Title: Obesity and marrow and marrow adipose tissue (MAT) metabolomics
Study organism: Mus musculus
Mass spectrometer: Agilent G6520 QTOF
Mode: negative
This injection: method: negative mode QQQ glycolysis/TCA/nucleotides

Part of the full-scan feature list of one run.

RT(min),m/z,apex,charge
27.00,444.244,3.1e3,-
27.00,394.979,2.3e3,-
27.01,433.299,7.1e3,-
27.01,407.283,4.7e3,1
27.01,280.985,2.9e3,-
27.01,529.294,2.3e3,-
27.03,463.271,4.5e3,-
27.03,538.962,2.1e3,-
27.05,330.980,4.4e3,-
27.05,473.273,2.5e3,-
27.06,461.272,1.1e4,-
27.06,517.284,2.4e3,-
27.08,444.976,3.8e3,1
27.10,380.978,6.5e3,1
27.10,503.279,5.3e3,-
27.10,209.936,3.5e3,-
27.10,515.287,2.6e3,-
27.10,530.320,2.6e3,-
27.10,663.346,2.0e3,-
27.11,430.976,4.3e3,-
27.11,390.255,1.9e3,-
27.13,248.975,7.9e4,1
27.13,488.287,4.6e3,-
27.13,490.288,1.9e3,-
27.15,470.259,2.8e3,-
27.15,588.960,1.9e3,-
27.16,504.303,2.2e3,-
27.21,513.299,2.6e3,-
27.23,449.293,2.1e3,-
27.25,421.229,9.1e3,1
27.25,265.150,4.5e3,-
27.25,227.204,2.3e3,-
27.26,227.203,2.4e3,-
27.33,297.156,2.9e3,1
27.33,530.324,2.5e3,-
27.36,268.903,2.4e3,-
27.36,241.219,2.1e3,-
27.38,311.171,7.9e3,1
27.38,256.239,3.0e3,-
27.39,293.181,3.6e3,1
27.39,134.895,2.6e3,-
27.39,281.251,1.9e3,1
27.41,230.988,3.5e3,-
27.43,325.187,6.1e3,1
27.44,208.936,2.9e4,-
27.44,287.914,4.3e3,-
27.46,621.325,3.7e3,1
27.46,585.346,3.3e3,1
27.48,339.202,1.9e3,1
27.49,284.270,2.0e3,-
27.53,249.035,5.4e3,-
27.64,210.934,1.3e4,-
27.64,501.270,2.4e3,-
27.71,327.019,3.1e3,-
27.78,297.825,6.0e3,-
27.78,299.823,4.8e3,-
27.78,333.802,2.0e3,-
27.81,166.835,5.3e3,-
27.83,160.844,1.7e5,-
27.83,162.841,1.6e5,1
27.83,197.810,8.1e4,1
27.83,195.813,6.6e4,-
27.83,158.848,1.0e4,-
27.83,187.044,8.6e3,1
27.83,201.804,8.5e3,-
27.83,128.037,6.0e3,-
27.83,161.844,5.4e3,-
27.83,193.817,3.7e3,-
27.83,130.994,3.2e3,-
27.83,347.008,1.9e3,-
27.84,219.848,6.6e3,1
27.84,159.847,2.1e3,-
27.88,259.819,4.1e3,-
27.88,377.090,2.2e3,1
27.89,255.824,1.2e4,1
27.89,221.845,4.5e3,-
27.94,168.991,4.3e3,-
27.94,180.992,2.9e3,-
27.99,530.320,2.0e3,-
28.01,330.982,2.2e3,-
28.11,289.912,2.0e3,-
28.12,311.910,2.4e3,-
28.17,314.908,2.6e3,-
28.19,330.978,2.4e3,-
28.41,330.980,2.6e3,-
28.61,388.135,2.1e3,-
28.61,248.046,1.9e3,-
28.62,347.090,2.0e3,-
28.67,330.978,3.0e3,-
28.74,396.868,2.7e3,-
28.75,345.092,4.8e3,-
28.75,250.983,1.9e3,-
28.79,313.911,1.9e3,-
29.12,290.909,2.0e3,-
29.55,327.020,3.3e3,-
29.90,249.034,7.7e3,-
30.13,325.185,1.9e3,-
30.18,249.031,7.7e3,-
31.27,194.908,2.9e3,-
31.52,330.922,2.6e3,-
